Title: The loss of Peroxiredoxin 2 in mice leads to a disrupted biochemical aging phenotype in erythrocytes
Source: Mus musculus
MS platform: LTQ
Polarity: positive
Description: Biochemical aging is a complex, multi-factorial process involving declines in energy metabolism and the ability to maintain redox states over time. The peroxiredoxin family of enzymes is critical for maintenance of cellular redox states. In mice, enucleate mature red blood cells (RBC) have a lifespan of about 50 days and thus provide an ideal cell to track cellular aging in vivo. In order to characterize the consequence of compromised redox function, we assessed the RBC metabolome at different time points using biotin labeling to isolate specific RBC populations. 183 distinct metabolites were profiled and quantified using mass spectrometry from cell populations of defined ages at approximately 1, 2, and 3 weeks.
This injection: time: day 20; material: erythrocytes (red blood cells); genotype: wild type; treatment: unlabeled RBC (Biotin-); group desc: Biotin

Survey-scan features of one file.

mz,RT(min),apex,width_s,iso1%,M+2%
877.8,5.54,1.1e4,3,-,-
642.3,5.54,1.0e4,5,-,-
435.4,5.55,5.0e4,5,-,-
679.9,5.55,4.7e4,5,-,-
663.4,5.55,4.6e4,5,66,-
824.7,5.55,3.8e4,2,-,-
605.4,5.55,3.5e4,2,30,-
512.4,5.55,3.3e4,4,-,-
647.7,5.55,3.1e4,3,-,-
462.3,5.55,2.7e4,7,-,-
901.4,5.55,2.6e4,3,89,-
924.3,5.55,2.5e4,2,58,-
878.5,5.55,2.3e4,5,-,-
904.1,5.55,2.2e4,8,-,-
728.5,5.55,2.1e4,3,-,-
736.6,5.55,1.9e4,6,-,-
612.3,5.55,1.8e4,4,60,-
707.4,5.55,1.7e4,7,-,-
787.1,5.55,1.6e4,3,-,-
639.7,5.55,1.5e4,4,-,-
868.6,5.55,1.2e4,4,-,-
468.3,5.55,4.8e4,2,-,-
335.2,5.55,3.9e4,3,-,-
473.3,5.55,3.4e4,5,-,-
888.1,5.55,3.3e4,9,-,-
334.4,5.55,3.1e4,2,-,-
809.3,5.55,3.0e4,3,-,-
586.1,5.55,2.6e4,2,-,-
672.3,5.55,1.6e4,6,-,-
847.6,5.55,1.5e4,4,-,-
845.8,5.55,1.5e4,4,-,-
854.4,5.55,1.5e4,8,-,-
671.2,5.55,1.5e4,2,-,-
574.4,5.55,1.4e4,3,-,-
296.2,5.55,9.8e3,6,-,-
380.2,5.56,6.2e4,2,40,-
424.3,5.56,5.9e4,2,-,-
341.3,5.56,5.3e4,4,-,-
365.8,5.56,5.1e4,4,-,-
339.2,5.56,3.4e4,3,-,-
291.3,5.56,2.7e4,4,-,-
514.3,5.56,2.0e4,3,-,-
538.1,5.56,1.4e4,4,-,-
486.3,5.57,3.5e4,2,-,-
668.1,5.57,3.5e4,3,-,-
366.3,5.57,3.3e4,4,-,-
476.3,5.57,2.9e4,3,-,-
702.2,5.57,1.8e4,3,-,-
591.4,5.57,1.5e4,5,-,-
235.2,5.57,1.2e4,26,-,-
190.1,5.57,9.9e3,5,-,-
665.5,5.57,3.6e4,4,-,-
435.9,5.57,3.1e4,5,-,-
483.3,5.57,2.8e4,3,-,-
870.6,5.57,2.5e4,3,-,-
788.3,5.57,2.2e4,2,-,-
826.7,5.57,2.1e4,5,-,-
863.9,5.57,1.6e4,2,-,-
250.2,5.57,1.5e4,8,-,-
861.0,5.57,1.4e4,4,-,-
460.3,5.57,1.2e4,3,-,-
678.3,5.57,1.0e4,5,-,-
506.1,5.58,3.8e4,3,-,-
452.0,5.58,2.9e4,3,-,-
258.2,5.58,2.7e4,2,-,-
824.4,5.58,2.4e4,3,-,-
351.3,5.58,2.2e4,5,-,-
495.5,5.58,1.7e4,4,-,-
629.5,5.58,9.2e3,2,-,-
237.3,5.59,1.4e4,7,-,-
228.2,5.59,1.4e4,4,-,-
689.5,5.59,1.4e4,2,-,-
709.5,5.59,1.2e4,2,-,-
577.4,5.59,1.2e4,4,-,-
234.1,5.59,4.7e4,8,-,-
390.4,5.59,3.1e4,9,-,-
372.0,5.59,2.7e4,3,-,-
800.5,5.59,2.0e4,7,-,-
697.5,5.59,2.0e4,2,-,-
686.1,5.59,1.9e4,3,-,-
867.9,5.59,1.7e4,3,-,-
687.0,5.59,1.6e4,4,-,-
179.1,5.59,1.5e4,2,-,-
225.2,5.59,1.4e4,8,-,-
131.2,5.59,1.3e4,5,-,-
536.2,5.59,1.3e4,3,-,-
214.2,5.59,1.1e4,4,-,-
220.2,5.59,1.0e4,4,-,-
673.4,5.59,9.7e3,3,-,-
581.7,5.59,9.6e3,6,-,-
219.2,5.59,9.3e3,23,-,-
843.8,5.59,9.0e3,3,-,-
592.4,5.59,8.2e3,2,-,-
556.2,5.60,5.5e4,2,-,-
704.4,5.60,3.5e4,2,-,-
314.5,5.60,3.1e4,2,-,-
331.2,5.60,2.9e4,4,-,-
720.5,5.60,1.3e4,3,-,-
848.4,5.60,1.2e4,2,-,-
671.6,5.60,1.0e4,3,-,-
132.2,5.60,1.0e4,4,-,-
116.2,5.60,9.4e3,5,-,-
630.4,5.60,9.3e3,6,-,-
681.2,5.61,5.3e4,3,-,-
411.8,5.61,4.9e4,6,-,-
450.1,5.61,4.2e4,5,-,-
680.2,5.61,2.6e4,3,-,-
494.3,5.61,2.6e4,3,-,-
682.8,5.61,2.5e4,2,-,-
706.4,5.61,2.2e4,9,-,-
446.2,5.61,1.6e4,6,-,-
563.7,5.61,1.4e4,4,-,-
880.3,5.61,9.0e3,3,-,-
723.4,5.61,6.2e4,5,45,-
412.2,5.61,4.5e4,5,-,-
792.4,5.61,4.1e4,6,63,-
429.4,5.61,3.9e4,2,44,-
679.3,5.61,3.1e4,4,-,-
725.3,5.61,3.0e4,3,-,-
726.3,5.61,3.0e4,3,-,-
805.5,5.61,1.9e4,4,-,-
231.2,5.61,1.5e4,10,-,-
728.1,5.62,2.0e4,5,-,-
702.3,5.62,1.9e4,2,-,-
710.6,5.62,1.5e4,2,-,-
319.4,5.62,1.4e4,7,-,-
226.2,5.62,1.3e4,2,-,-
708.4,5.62,2.8e4,3,-,-
580.4,5.62,2.3e4,6,-,-
549.3,5.62,2.0e4,3,-,-
298.3,5.62,1.5e4,10,-,-
622.4,5.62,1.4e4,3,-,-
887.8,5.62,1.3e4,4,-,-
876.4,5.62,1.3e4,5,-,-
567.6,5.62,1.1e4,7,-,-
534.3,5.62,1.1e4,7,-,-
885.4,5.62,8.4e3,2,-,-
724.1,5.63,6.2e4,3,-,-
895.7,5.63,6.2e4,2,-,-
477.3,5.63,4.5e4,3,-,-
570.4,5.63,2.8e4,3,-,-
785.5,5.63,2.5e4,6,-,-
326.4,5.63,2.3e4,4,-,-
568.1,5.63,2.0e4,3,44,-
718.5,5.63,1.7e4,3,-,-
153.2,5.63,1.6e4,5,-,-
663.2,5.63,1.6e4,2,-,-
467.9,5.63,1.5e4,3,-,-
889.5,5.63,1.5e4,3,-,-
693.5,5.63,1.4e4,2,-,-
554.3,5.63,1.2e4,4,-,-
659.6,5.63,9.8e3,3,-,-
470.3,5.64,4.8e4,2,-,-
453.3,5.64,4.7e4,3,-,-
387.4,5.64,3.9e4,2,-,-
512.1,5.64,3.3e4,2,-,-
540.1,5.64,3.1e4,3,-,-
890.3,5.64,2.9e4,3,-,-
510.4,5.64,2.7e4,2,-,-
487.4,5.64,2.3e4,2,-,-
529.3,5.64,1.6e4,4,-,-
873.5,5.64,1.4e4,2,-,-
543.4,5.64,1.0e4,5,-,-
505.4,5.64,8.0e3,3,-,-
700.3,5.64,7.3e3,4,-,-
877.7,5.64,2.3e4,2,-,-
787.9,5.64,2.1e4,3,-,-
821.2,5.64,1.7e4,3,-,-
853.9,5.64,1.6e4,3,-,-
738.8,5.64,1.5e4,3,-,-
894.7,5.64,1.5e4,3,-,-
236.2,5.64,1.2e4,6,-,-
266.1,5.64,1.2e4,7,-,-
256.3,5.65,3.2e4,3,-,-
449.8,5.65,2.5e4,3,-,-
337.5,5.65,1.8e4,3,-,-
262.1,5.65,1.4e4,2,-,-
677.7,5.65,1.2e4,8,-,-
719.6,5.65,1.2e4,2,-,-
717.8,5.65,8.5e3,3,-,-
426.0,5.66,4.3e4,6,-,-
682.1,5.66,4.0e4,2,49,-
350.2,5.66,3.2e4,2,-,-
100.2,5.66,2.2e4,5,-,-
764.5,5.66,2.0e4,5,-,-
489.5,5.66,1.8e4,2,-,-
778.5,5.66,1.5e4,9,-,-
715.7,5.66,1.4e4,3,-,-
807.2,5.66,1.4e4,3,-,-
830.8,5.66,1.2e4,3,-,-
501.2,5.66,9.4e3,3,-,-
828.7,5.66,1.7e4,2,-,-
678.5,5.66,1.4e4,4,-,-
872.4,5.66,1.3e4,3,-,-
676.5,5.66,1.1e4,4,-,-
143.2,5.66,1.0e4,9,-,-
249.3,5.66,6.6e3,4,-,-
412.7,5.67,3.2e4,6,-,-
492.2,5.67,2.5e4,2,-,-
312.5,5.67,1.9e4,2,-,-
